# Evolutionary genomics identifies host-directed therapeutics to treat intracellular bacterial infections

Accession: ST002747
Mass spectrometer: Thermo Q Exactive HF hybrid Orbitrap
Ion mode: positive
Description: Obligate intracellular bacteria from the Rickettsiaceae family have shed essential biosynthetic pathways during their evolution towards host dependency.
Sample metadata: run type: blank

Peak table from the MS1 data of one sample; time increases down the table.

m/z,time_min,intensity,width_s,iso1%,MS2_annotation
445.4002,3.09,7.1e5,2,34,
598.4884,3.12,4.9e5,3,42,C31H68NO9+
667.4791,3.13,5.5e5,3,73,
554.4626,3.14,7.1e5,3,33,
645.4663,3.14,7.0e5,2,70,
510.4368,3.15,1.0e6,2,28,C27H60NO7+
623.4530,3.15,9.3e5,2,71,
601.4400,3.16,1.1e6,2,56,
579.4267,3.17,1.2e6,2,59,
466.4105,3.17,8.2e5,2,27,
557.4137,3.18,1.1e6,2,65,
535.4005,3.19,1.2e6,2,49,
340.3938,3.20,1.3e6,2,24,C23H50N+
513.3876,3.20,8.1e5,2,62,
570.4575,3.21,4.9e5,42,32,C29H64NO9+
491.3742,3.21,6.0e5,2,55,
576.4178,3.33,1.1e6,3,33,
590.4334,3.33,8.7e5,3,35,
547.3662,3.33,6.5e5,2,31,
489.3131,3.33,6.0e5,3,33,
356.3522,3.36,2.1e6,2,28,NAE 20:0; C22H45NO2 [M+H]+
370.3679,3.37,1.3e7,2,24,C23H48NO2+
628.1950,3.38,7.2e5,2,50,
655.2825,3.38,5.3e5,3,30,
426.3941,3.41,5.0e5,2,33,
703.5082,3.45,6.8e5,2,65,
681.4949,3.47,9.0e5,2,83,
659.4818,3.49,1.2e6,2,81,
637.4684,3.50,1.6e6,2,65,
615.4553,3.51,2.3e6,3,71,
409.4515,3.51,9.7e5,2,32,C27H57N2+
413.2661,3.52,3.1e7,3,26,
391.2841,3.52,2.5e7,2,26,
478.3892,3.52,1.7e7,3,32,
492.4048,3.52,1.6e7,3,34,C30H54NO4+
464.3736,3.52,3.3e6,3,33,
803.5433,3.52,3.3e6,2,49,
429.2403,3.52,2.4e6,2,27,
454.2927,3.52,1.3e6,2,24,
450.3579,3.52,1.1e6,3,34,
436.3421,3.53,1.1e7,2,28,
593.4423,3.53,2.3e6,3,68,
422.3264,3.53,1.4e6,2,26,C25H44NO4+
449.3374,3.53,1.0e6,3,29,
435.3219,3.53,8.5e5,2,29,
571.4293,3.54,2.4e6,3,73,
1124.8242,3.54,4.7e5,2,55,
393.2983,3.55,6.8e5,2,-,
371.3156,3.55,5.9e5,3,-,Di(2-ethylhexyl) adipate; C22H42O4 [M+H]+
549.4162,3.55,1.8e6,2,58,
527.4032,3.57,1.4e6,3,59,
505.3898,3.59,1.1e6,2,60,
992.7460,3.59,4.9e5,2,62,
483.3772,3.61,6.7e5,2,60,
948.7195,3.61,5.1e5,2,63,
904.6933,3.63,5.6e5,2,49,C46H98NO15+
368.4251,3.63,6.6e6,3,28,
860.6673,3.65,5.2e5,2,48,
683.3139,3.72,1.0e6,5,31,
688.2692,3.72,4.7e5,3,28,
702.2139,3.77,5.5e5,3,63,
675.6765,3.79,3.2e6,2,49,
360.3235,3.79,2.3e6,3,25,
338.3416,3.79,7.3e6,3,24,
398.3993,3.85,1.2e7,3,28,C25H52NO2+
384.3835,3.86,2.2e6,3,27,NAE 22:0; C24H49NO2 [M+H]+
454.4255,3.90,4.9e5,3,33,
441.2976,3.92,1.3e6,16,-,
419.3155,3.92,8.2e5,16,-,
520.4364,3.94,5.5e5,16,35,
506.4208,3.95,5.8e5,15,-,
934.6407,4.03,5.3e5,2,60,
774.2814,4.03,6.3e5,4,34,
713.3622,4.11,5.0e5,3,33,
716.3007,4.12,6.9e5,4,35,
739.3774,4.12,5.1e5,5,36,
711.3454,4.13,1.5e6,5,37,
752.3719,4.13,5.9e5,3,36,
781.4236,4.13,4.9e5,3,45,
769.6088,4.13,2.5e6,3,45,
536.4807,4.29,5.1e5,3,31,
801.5983,4.30,1.2e6,3,47,
801.5985,4.42,1.2e6,3,48,
426.4307,4.42,1.1e7,3,30,C27H56NO2+
412.4151,4.44,2.0e6,3,29,NAE 24:0; C26H53NO2 [M+H]+
613.2721,4.48,5.0e5,3,29,
704.5228,4.50,5.0e5,4,42,PC 30:1; C38H74NO8P [M+H]+
730.5383,4.58,6.1e5,5,44,PC 32:2; C40H76NO8P [M+H]+
531.4081,4.60,1.9e6,3,34,
809.4547,4.60,6.3e5,5,38,
739.3764,4.61,1.8e6,5,35,
553.3899,4.61,1.1e6,3,30,
618.5129,4.61,9.2e5,3,37,
632.5285,4.61,8.7e5,3,42,
744.3316,4.61,8.0e5,5,34,
780.4029,4.61,6.8e5,5,33,
767.4083,4.61,5.6e5,5,42,
741.3925,4.62,5.0e5,5,33,
852.5592,4.63,6.4e5,4,43,
847.6039,4.63,8.7e5,4,49,
512.5041,4.64,7.2e5,16,36,
755.5567,4.70,1.0e6,4,53,
759.5876,4.80,1.0e7,4,41,
570.5472,4.80,5.6e6,4,38,
764.5428,4.80,4.0e6,4,42,
786.5249,4.80,2.2e6,5,44,
742.5612,4.80,1.7e6,4,44,
758.5815,4.80,6.8e5,3,-,
871.5024,4.80,5.2e5,5,34,
703.5752,4.85,1.6e6,4,44,
760.6286,4.93,1.1e7,3,45,
706.5381,4.93,3.7e6,3,42,PC 30:0; C38H76NO8P [M+H]+
845.6063,4.93,1.0e6,4,48,
1476.2852,4.93,8.4e5,3,108,
796.6998,4.93,7.1e5,3,49,
828.6164,4.93,7.0e5,4,59,
759.6230,4.93,5.4e5,3,-,
761.1302,4.93,5.3e5,3,-,
776.6026,4.93,5.3e5,3,56,
738.6469,4.94,1.5e8,3,45,
737.6409,4.94,7.0e6,3,-,
376.3954,4.94,2.6e6,4,36,
236.1677,4.94,5.2e5,4,-,
301.7929,4.95,8.1e5,3,-,
1210.8130,5.02,5.9e5,4,92,
454.4620,5.06,7.5e6,4,32,C29H60NO2+
758.5697,5.08,1.9e6,10,47,PC 34:2; C42H80NO8P [M+H]+
440.4463,5.09,1.5e6,4,31,C28H58NO2+
641.3032,5.09,1.0e6,4,31,
754.5359,5.09,4.7e5,5,47,
732.5540,5.10,4.1e6,5,45,
766.5538,5.13,7.1e5,4,47,
780.5709,5.13,5.4e5,3,56,
683.4351,5.15,5.0e5,7,-,
808.4344,5.15,5.7e5,6,42,
767.4076,5.16,1.6e6,6,36,
772.3629,5.16,7.9e5,6,37,
642.4086,5.16,7.5e5,8,50,
625.3817,5.16,6.3e5,8,40,
670.4405,5.16,5.2e5,7,44,
712.4868,5.16,2.3e6,7,48,
837.4860,5.16,5.5e5,6,43,
726.5023,5.18,2.2e6,7,52,
673.5434,5.23,1.5e6,4,45,
687.5589,5.23,1.5e6,4,43,
586.4382,5.23,9.5e5,4,38,
708.5115,5.23,7.4e5,3,48,
694.4956,5.23,7.1e5,4,49,
844.5847,5.27,7.9e5,6,-,
610.6240,5.27,6.1e5,7,-,
962.7144,5.28,1.6e6,5,67,
813.6730,5.28,1.2e6,5,-,
692.5583,5.28,7.0e5,4,-,
1571.1886,5.28,6.6e5,4,-,
1181.8782,5.28,7.3e5,5,-,
753.6130,5.29,5.6e8,4,45,
775.5948,5.29,3.9e7,5,45,
752.6071,5.29,3.7e7,4,-,
1506.2181,5.29,2.2e7,3,82,
791.5678,5.29,2.5e6,5,49,
1140.9063,5.29,2.4e6,3,126,
1528.7009,5.29,2.4e6,3,212,
797.6494,5.29,2.4e6,4,49,
840.7184,5.29,2.1e6,4,-,
1517.2041,5.29,1.5e6,3,124,
301.7972,5.29,1.5e6,3,-,
754.7875,5.29,1.2e6,4,-,
754.5520,5.29,1.1e6,3,-,
313.1432,5.29,7.4e5,4,-,
521.5125,5.29,5.6e5,179,-,
811.6658,5.30,8.8e6,5,51,SM 42:3;O2; C47H91N2O6P [M+H]+
1151.8969,5.30,4.3e6,3,105,
764.6038,5.30,3.5e6,4,78,
774.5879,5.30,2.1e6,4,-,
753.9813,5.30,1.2e6,3,39,
509.5041,5.30,1.2e6,8,44,
304.1753,5.30,7.0e5,10,-,
784.5846,5.30,6.2e5,9,-,
1153.9029,5.30,6.0e5,4,-,
810.6601,5.30,5.9e5,5,-,
662.5706,5.30,5.3e5,4,-,
1571.6882,5.30,4.8e5,2,-,
1528.1998,5.30,5.0e6,4,102,
1505.2130,5.30,3.2e6,3,-,
843.5819,5.30,1.5e6,6,-,
854.7330,5.30,1.3e6,4,52,
1151.3932,5.30,9.7e5,4,-,
1194.3858,5.30,8.2e5,4,138,
754.2366,5.30,6.2e5,3,-,
1527.1908,5.30,5.9e5,3,-,
776.0960,5.31,3.5e6,5,-,
1153.4010,5.31,2.3e6,4,-,
751.6006,5.31,1.7e6,3,-,
841.7204,5.31,1.3e6,3,-,
778.6038,5.31,8.8e5,5,-,
1519.2070,5.31,8.0e5,3,-,
755.7947,5.31,5.7e5,3,-,
638.5708,5.32,5.9e5,4,-,
793.5729,5.32,5.1e5,4,-,
860.5730,5.33,1.7e6,7,42,
833.5534,5.33,8.1e5,6,40,
580.4937,5.39,9.4e5,8,40,
664.5876,5.39,8.2e5,10,49,
650.5717,5.40,7.8e5,8,43,
592.5110,5.41,1.6e6,4,39,
613.4404,5.41,5.7e5,4,36,
597.4665,5.41,1.8e6,4,39,
540.5352,5.41,1.2e6,10,38,
620.5430,5.41,4.9e5,4,38,
711.5663,5.47,3.6e6,4,42,
733.5483,5.47,1.1e6,4,41,
755.5301,5.47,5.7e5,4,43,
718.5743,5.49,1.0e6,5,-,PC O-32:1; C40H80NO7P [M+H]+
734.5698,5.57,1.3e6,4,48,
1199.7730,5.57,8.9e5,4,85,C73H108O12 [M+Na]+
1215.7473,5.57,7.5e5,4,84,
1194.8181,5.57,3.8e6,3,83,
522.5974,5.59,1.4e6,4,43,
783.5706,5.63,4.8e5,5,-,
760.5853,5.64,8.4e6,5,48,PC 34:1; C42H82NO8P [M+H]+
782.5673,5.64,1.0e6,5,-,
786.6009,5.71,2.6e6,6,52,PC 36:2; C44H84NO8P [M+H]+
562.4831,5.71,4.8e5,4,30,
563.4666,5.72,8.2e5,4,46,
669.3343,5.76,1.5e6,5,28,
836.4654,5.76,7.0e5,6,43,
800.3942,5.76,6.7e5,7,47,
482.4932,5.76,5.1e6,5,34,
795.4389,5.76,1.6e6,6,40,
585.4493,5.76,1.0e6,5,43,
621.5203,5.77,9.5e5,6,41,
580.4939,5.77,5.4e5,7,39,
489.3938,5.77,6.3e5,4,47,C31H53O4+
650.5718,5.79,5.4e5,9,49,
468.4777,5.80,9.9e5,5,32,C30H62NO2+
768.5538,5.87,6.6e5,5,-,
624.6401,5.95,1.2e7,5,44,
559.5172,5.95,9.7e6,5,38,
595.5883,5.95,5.1e6,5,33,
568.5775,5.95,9.4e5,5,-,
720.5898,5.95,8.5e5,5,-,PC O-32:0; C40H82NO7P [M+H]+
581.5728,5.95,5.9e5,5,-,
1096.0451,5.95,5.4e5,4,85,
537.5353,5.96,3.2e7,6,37,
638.6556,5.96,1.3e7,5,45,
582.5934,5.96,3.9e6,5,42,
610.6245,5.96,1.8e6,5,46,
282.2784,5.96,7.9e5,6,-,
353.1569,5.98,5.9e5,12,-,
1221.9622,6.00,1.5e6,6,83,
687.4416,6.01,3.7e6,6,-,
1415.0101,6.02,1.1e7,4,-,
738.5493,6.02,3.2e6,6,-,
1384.9629,6.02,2.9e6,5,-,
781.5715,6.02,1.6e6,7,45,
1199.9802,6.02,9.8e5,4,-,
1386.9746,6.02,9.7e5,3,-,
764.1917,6.02,8.9e5,3,-,
746.6054,6.02,2.1e6,5,70,
1364.8591,6.02,1.6e6,4,-,
765.5346,6.02,1.3e6,4,-,
251.0464,6.02,8.6e5,4,-,
778.5893,6.03,1.5e7,5,58,
1398.9879,6.03,3.4e6,4,95,
1356.9424,6.03,2.9e6,4,-,
383.1404,6.03,2.3e6,4,-,
723.5317,6.03,2.0e6,3,-,
439.2029,6.03,1.8e6,4,-,
792.6048,6.03,1.3e6,5,-,
793.6083,6.03,1.2e6,4,-,
764.5737,6.04,3.1e8,6,53,
750.5582,6.04,2.8e8,6,53,
663.4534,6.04,1.7e8,5,49,
680.4800,6.04,1.6e8,5,47,
708.5118,6.04,4.4e7,6,58,
1342.9261,6.04,3.9e7,3,95,
736.5425,6.04,2.4e7,6,51,
1413.0037,6.04,2.3e7,4,92,
721.5064,6.04,2.2e7,7,46,
1347.8812,6.04,1.8e7,4,106,
1427.0195,6.04,1.5e7,4,100,
327.0778,6.04,6.9e6,4,19,
1416.0147,6.04,4.2e6,4,30,
1357.9448,6.04,4.0e6,3,42,
780.5646,6.04,3.5e6,7,-,
784.5267,6.04,2.7e6,6,60,
726.4620,6.04,2.7e6,6,47,
1325.9011,6.04,2.1e6,2,69,
607.3908,6.04,1.8e6,5,54,
764.9619,6.04,7.9e5,3,-,
685.4351,6.05,3.2e7,7,45,
1370.9569,6.05,1.3e7,4,90,
694.4954,6.05,9.8e6,6,49,
707.4908,6.05,6.7e6,6,-,
301.7871,6.05,2.7e6,4,-,
794.5840,6.05,2.2e6,5,55,
1385.9673,6.05,2.0e6,4,-,
1383.9539,6.05,1.9e6,4,-,
768.5867,6.05,1.6e6,4,-,
1369.9371,6.05,1.4e6,3,-,
495.2653,6.05,1.0e6,4,-,
701.4086,6.05,2.3e6,7,60,
1363.8566,6.05,1.0e6,4,-,
301.7931,6.06,6.8e6,6,-,
301.7976,6.07,4.0e6,4,-,
625.6431,6.07,5.7e5,4,-,
353.1568,6.08,6.1e5,3,-,
521.5125,6.08,5.3e5,403,-,
560.5209,6.08,5.0e5,6,-,
595.5884,6.13,6.0e5,16,-,
568.5660,6.16,9.8e5,7,38,C36H74NO3+
550.6286,6.24,6.1e6,5,39,
353.1569,6.24,6.3e5,12,-,
788.6162,6.29,1.3e6,5,52,PC 36:1; C44H86NO8P [M+H]+
823.4701,6.42,1.1e6,6,42,
702.3210,6.43,9.9e5,4,36,
1381.6534,6.43,5.2e5,4,63,
778.5899,6.44,6.4e5,6,56,
828.4257,6.44,5.6e5,6,46,
697.3658,6.45,1.4e6,5,37,
510.5248,6.50,2.7e6,5,35,C33H68NO2+
496.5089,6.53,5.1e5,5,-,
563.4440,6.58,6.0e5,6,42,
353.1570,6.60,6.1e5,23,-,
609.6045,6.66,5.0e5,6,-,
596.6100,6.67,8.9e5,5,-,
282.2787,6.67,4.9e5,6,-,
565.5668,6.68,3.5e7,5,40,
610.5400,6.68,4.0e6,5,41,
605.5846,6.68,1.3e6,4,37,
1152.1080,6.68,6.1e5,5,91,
666.6872,6.69,1.6e7,5,46,
652.6716,6.69,1.3e7,5,48,
587.5487,6.69,9.7e6,6,42,
610.6251,6.69,4.0e6,6,48,
638.6559,6.69,2.4e6,6,47,
623.6199,6.69,4.5e6,6,33,
593.4543,6.91,6.8e5,4,35,
569.4330,6.92,8.8e6,5,35,
419.3518,6.92,4.6e6,5,30,
589.5302,6.92,4.6e6,5,37,C37H69N2O3+
588.4992,6.92,5.5e5,4,55,
562.5193,6.92,5.2e5,5,34,
604.5659,6.92,4.7e5,5,-,
548.5038,6.92,1.1e8,5,39,
553.4589,6.92,1.3e7,4,39,
475.4146,6.92,1.1e7,5,36,
531.4774,6.92,2.5e6,5,38,
736.6451,6.92,1.9e6,5,47,
576.5366,6.92,1.9e6,5,46,
632.5978,6.92,1.3e6,6,48,
750.6604,6.92,1.1e6,5,40,
575.5151,6.92,1.1e6,4,-,
489.3939,6.92,1.0e6,4,48,C31H53O4+
666.5668,6.92,9.1e5,5,45,
1083.9289,6.92,6.1e5,3,72,
1078.9745,6.92,5.4e5,3,80,
618.5820,6.92,4.7e5,6,-,
355.2886,6.94,6.0e5,168,19,
596.5971,6.96,9.2e5,5,45,C38H78NO3+
353.1569,7.03,5.4e5,8,-,
666.5668,7.09,8.7e5,5,48,
730.3523,7.12,1.4e6,4,36,
746.3263,7.12,7.0e5,4,39,
1437.7153,7.13,7.5e5,4,84,
778.5898,7.13,4.9e5,6,51,
725.3970,7.14,1.0e6,6,32,
538.5564,7.22,1.2e6,5,42,
721.5068,7.28,7.8e5,35,-,
545.4565,7.35,5.7e5,5,-,
694.5984,7.35,1.2e6,5,45,
707.5931,7.35,8.7e5,5,36,
750.6602,7.35,7.4e5,5,48,
666.5668,7.36,6.8e6,5,45,
529.4616,7.36,5.7e6,4,40,
671.5221,7.36,3.6e6,5,47,
473.3989,7.36,1.3e6,5,44,
639.6598,7.37,6.0e5,7,28,
593.5981,7.37,7.5e6,5,44,
615.5800,7.37,2.1e6,6,41,
694.7184,7.38,3.3e6,6,51,
680.7027,7.38,3.2e6,6,47,
651.6512,7.40,9.6e5,6,22,
353.1569,7.60,6.5e5,34,-,
647.4587,7.74,7.7e5,5,43,C42H64O3P+
758.3837,7.81,1.6e6,4,37,
1493.7781,7.81,9.3e5,4,75,
774.3575,7.81,7.7e5,4,41,
753.4284,7.81,5.3e5,6,43,
566.5905,7.91,5.3e5,5,44,
353.1570,8.28,7.1e5,32,-,
786.4150,8.44,8.4e5,4,40,
1549.8410,8.44,6.4e5,4,-,
802.3891,8.44,5.2e5,4,39,
699.5958,8.53,1.8e6,6,48,
800.7162,8.53,1.1e6,6,59,
786.7006,8.53,1.1e6,6,56,
721.5777,8.53,8.7e5,6,49,
721.5071,8.71,7.6e5,30,-,
353.1570,8.94,7.3e5,30,-,
